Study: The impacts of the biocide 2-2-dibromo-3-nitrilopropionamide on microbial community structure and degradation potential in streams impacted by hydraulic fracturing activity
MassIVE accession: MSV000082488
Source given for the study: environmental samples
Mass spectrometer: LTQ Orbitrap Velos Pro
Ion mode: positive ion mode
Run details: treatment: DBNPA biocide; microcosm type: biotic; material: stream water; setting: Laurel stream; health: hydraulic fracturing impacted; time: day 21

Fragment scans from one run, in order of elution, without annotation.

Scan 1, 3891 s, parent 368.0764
m/z & intensity \\
351.0694 & 100 \\
350.0661 & 48 \\
337.2122 & 12 \\
324.3260 & 8 \\

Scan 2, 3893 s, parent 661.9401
m/z & intensity \\
643.4907 & 100 \\
452.3597 & 94 \\
562.3958 & 72 \\
436.3172 & 59 \\
336.2283 & 38 \\
326.2803 & 32 \\
435.3332 & 31 \\
644.4940 & 30 \\
453.3634 & 19 \\
563.3997 & 17 \\
337.2126 & 16 \\
561.4118 & 11 \\
209.1648 & 10 \\
210.1490 & 10 \\

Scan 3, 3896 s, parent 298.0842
m/z & intensity \\
289.0789 & 100 \\
108.0444 & 10 \\
280.0967 & 7 \\
93.0572 & 4 \\
288.0714 & 3 \\
284.0871 & 2 \\
280.2640 & 2 \\

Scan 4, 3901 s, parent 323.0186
m/z & intensity \\
304.0242 & 100 \\
305.0276 & 26 \\
295.0238 & 13 \\
323.0187 & 10 \\
251.0340 & 10 \\
314.0869 & 3 \\
214.0742 & 2 \\

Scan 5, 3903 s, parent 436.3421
m/z & intensity \\
336.2280 & 100 \\
226.1913 & 51 \\
337.2314 & 45 \\
417.3221 & 32 \\
209.1648 & 24 \\
210.1489 & 19 \\
418.3255 & 19 \\
227.1947 & 13 \\
210.1681 & 6 \\
335.2434 & 5 \\
391.3416 & 4 \\
228.1595 & 4 \\
391.0723 & 4 \\
211.1519 & 4 \\

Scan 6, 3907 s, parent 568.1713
m/z & intensity \\
369.0815 & 100 \\
368.0782 & 76 \\
551.1669 & 69 \\
524.1193 & 65 \\
506.1085 & 56 \\
351.0711 & 51 \\
350.0674 & 38 \\
523.4222 & 31 \\
201.1032 & 30 \\
476.1245 & 15 \\
202.1064 & 13 \\
368.3533 & 9 \\
343.3078 & 8 \\
524.4258 & 8 \\

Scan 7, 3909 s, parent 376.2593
m/z & intensity \\
349.0818 & 100 \\
331.0714 & 19 \\
321.0507 & 15 \\
303.0397 & 3 \\

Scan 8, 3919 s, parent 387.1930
m/z & intensity \\
332.1338 & 100 \\
369.2383 & 33 \\
331.1305 & 31 \\
370.2418 & 31 \\
202.0498 & 24 \\
369.0873 & 12 \\
279.0288 & 8 \\
356.2265 & 8 \\
355.2228 & 8 \\
370.0921 & 7 \\
338.2157 & 6 \\
337.2119 & 6 \\
203.0529 & 4 \\
370.0679 & 3 \\

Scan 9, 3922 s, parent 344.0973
m/z & intensity \\
108.0444 & 100 \\
335.0920 & 64 \\
298.0701 & 45 \\
265.8870 & 33 \\
264.8792 & 29 \\
209.1649 & 28 \\
325.0971 & 21 \\
263.8893 & 17 \\
227.1754 & 12 \\
262.8815 & 11 \\
326.2573 & 5 \\
326.1040 & 4 \\
325.2970 & 4 \\
326.2812 & 4 \\

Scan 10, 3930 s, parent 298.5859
m/z & intensity \\
289.0791 & 100 \\
290.0826 & 9 \\
108.0444 & 9 \\
93.0573 & 4 \\
284.0866 & 2 \\
252.0570 & 2 \\

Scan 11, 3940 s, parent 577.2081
m/z & intensity \\
532.1503 & 100 \\
476.3163 & 29 \\
425.7751 & 24 \\
476.8190 & 23 \\
559.0771 & 19 \\
375.7666 & 19 \\
533.0435 & 17 \\
426.2756 & 11 \\
376.2665 & 9 \\
202.1079 & 9 \\
377.1122 & 9 \\
526.8256 & 8 \\
526.3270 & 8 \\
384.7366 & 7 \\

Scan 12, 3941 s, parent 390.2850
m/z & intensity \\
318.2148 & 100 \\
345.2269 & 67 \\
327.2167 & 47 \\
356.2250 & 38 \\
317.8800 & 37 \\
250.1544 & 30 \\
373.0814 & 24 \\
193.1385 & 16 \\
216.1232 & 12 \\
347.1027 & 11 \\
334.7282 & 11 \\
355.8903 & 10 \\
363.0604 & 10 \\
335.2303 & 9 \\

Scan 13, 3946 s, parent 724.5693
m/z & intensity \\
524.1178 & 100 \\
523.1131 & 50 \\
670.0623 & 46 \\
506.1069 & 28 \\
505.1024 & 15 \\
671.0679 & 11 \\
303.2002 & 9 \\
683.2451 & 8 \\
600.9116 & 7 \\
556.5803 & 7 \\
637.0279 & 7 \\
458.1923 & 7 \\
669.9221 & 7 \\
235.7662 & 7 \\

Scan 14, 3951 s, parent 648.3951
m/z & intensity \\
568.3196 & 100 \\
586.3303 & 40 \\
416.2364 & 35 \\
567.3160 & 31 \\
415.2327 & 30 \\
398.2255 & 27 \\
397.2224 & 20 \\
585.3273 & 15 \\
227.1279 & 9 \\
551.3223 & 6 \\
550.3046 & 5 \\
604.1349 & 5 \\
604.3419 & 4 \\
631.1262 & 3 \\

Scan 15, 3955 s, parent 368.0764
m/z & intensity \\
350.0661 & 100 \\
351.0694 & 99 \\
324.3262 & 42 \\
337.2123 & 7 \\
311.2945 & 6 \\
322.0349 & 2 \\

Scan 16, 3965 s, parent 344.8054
m/z & intensity \\
265.8872 & 100 \\
264.8795 & 83 \\
344.8055 & 62 \\
263.8893 & 46 \\
108.0443 & 41 \\
262.8815 & 38 \\
335.0919 & 21 \\
298.0703 & 21 \\
265.8682 & 13 \\
326.2869 & 7 \\
109.0479 & 4 \\
327.0769 & 3 \\
326.2586 & 3 \\
175.0028 & 3 \\

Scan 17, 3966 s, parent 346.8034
m/z & intensity \\
265.8872 & 100 \\
264.8795 & 85 \\
346.8034 & 81 \\
267.8851 & 53 \\
266.8774 & 43 \\
108.0443 & 40 \\
267.8664 & 35 \\
239.0815 & 30 \\
265.8684 & 18 \\
254.0449 & 17 \\
319.0343 & 8 \\
199.0864 & 6 \\
240.0850 & 5 \\
329.0550 & 5 \\

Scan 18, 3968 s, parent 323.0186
m/z & intensity \\
304.0241 & 100 \\
305.0275 & 26 \\
295.0237 & 16 \\
323.0186 & 13 \\
251.0339 & 12 \\
213.0547 & 2 \\

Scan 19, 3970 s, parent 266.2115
m/z & intensity \\
253.0649 & 100 \\
244.0596 & 40 \\
245.0577 & 16 \\
187.9578 & 3 \\
238.0509 & 3 \\
179.0465 & 3 \\
187.9776 & 2 \\
221.0720 & 2 \\

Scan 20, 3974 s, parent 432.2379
m/z & intensity \\
267.1227 & 100 \\
414.0802 & 92 \\
387.1795 & 53 \\
413.0769 & 12 \\
369.1696 & 9 \\
387.0885 & 3 \\
418.0868 & 2 \\

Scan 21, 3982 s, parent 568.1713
m/z & intensity \\
369.0799 & 100 \\
551.1644 & 90 \\
368.0766 & 73 \\
506.1061 & 66 \\
524.1171 & 60 \\
351.0695 & 60 \\
350.0659 & 39 \\
201.1022 & 30 \\
541.0657 & 13 \\
202.1055 & 13 \\
490.0004 & 9 \\
476.1173 & 9 \\
505.1019 & 8 \\
523.1128 & 6 \\

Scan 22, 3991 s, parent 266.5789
m/z & intensity \\
253.0649 & 100 \\
244.0596 & 37 \\
245.0578 & 13 \\
179.0472 & 3 \\
262.0703 & 3 \\
252.0580 & 2 \\

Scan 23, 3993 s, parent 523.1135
m/z & intensity \\
505.1034 & 100 \\
506.1065 & 59 \\
412.0453 & 56 \\
430.0559 & 50 \\
413.0490 & 17 \\
431.0593 & 16 \\
495.0822 & 7 \\
487.0927 & 6 \\
488.0972 & 3 \\
416.0768 & 3 \\
477.0706 & 3 \\
496.0858 & 2 \\

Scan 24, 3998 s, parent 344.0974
m/z & intensity \\
108.0444 & 100 \\
209.1649 & 75 \\
298.0701 & 49 \\
335.0922 & 45 \\
227.1755 & 32 \\
265.8872 & 26 \\
325.0973 & 25 \\
265.8686 & 19 \\
326.2894 & 18 \\
264.8795 & 17 \\
263.8893 & 13 \\
210.1684 & 10 \\
175.0027 & 10 \\
326.2578 & 10 \\

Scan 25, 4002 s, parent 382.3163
m/z & intensity \\
103.0753 & 100 \\
350.0661 & 47 \\
364.0815 & 33 \\
175.1330 & 33 \\
337.2588 & 7 \\
355.0711 & 4 \\
354.0243 & 4 \\
337.2235 & 3 \\
119.0708 & 3 \\
363.3184 & 3 \\
337.1817 & 2 \\
303.0327 & 2 \\

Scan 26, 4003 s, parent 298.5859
m/z & intensity \\
289.0790 & 100 \\
108.0444 & 10 \\
290.0827 & 6 \\
266.2562 & 5 \\
280.0961 & 4 \\
93.0573 & 3 \\

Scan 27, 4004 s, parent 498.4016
m/z & intensity \\
480.1278 & 100 \\
481.1030 & 52 \\
391.7431 & 44 \\
438.4309 & 18 \\
410.1848 & 12 \\
480.9851 & 10 \\
435.3109 & 10 \\
216.1232 & 9 \\
334.7284 & 8 \\
453.3395 & 8 \\
409.1819 & 6 \\
409.0243 & 6 \\
159.0917 & 6 \\
405.0805 & 5 \\

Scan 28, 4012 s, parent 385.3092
m/z & intensity \\
324.3261 & 100 \\
368.0764 & 75 \\
367.3362 & 29 \\
367.0919 & 29 \\
334.7276 & 21 \\
175.0026 & 18 \\
357.0587 & 16 \\
317.8802 & 16 \\
357.0864 & 13 \\
313.0974 & 11 \\
350.0660 & 9 \\
335.2281 & 8 \\
210.0789 & 7 \\
202.0501 & 7 \\

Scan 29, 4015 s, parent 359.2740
m/z & intensity \\
340.3576 & 100 \\
265.8633 & 65 \\
175.0026 & 35 \\
331.9550 & 29 \\
299.2777 & 25 \\
341.3607 & 23 \\
341.2503 & 22 \\
298.0710 & 16 \\
280.9680 & 15 \\
342.0757 & 10 \\
341.0917 & 10 \\
343.7991 & 10 \\
332.1019 & 9 \\
149.0706 & 9 \\

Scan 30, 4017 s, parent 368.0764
m/z & intensity \\
350.0660 & 100 \\
351.0693 & 53 \\
324.3261 & 28 \\
311.2943 & 2 \\
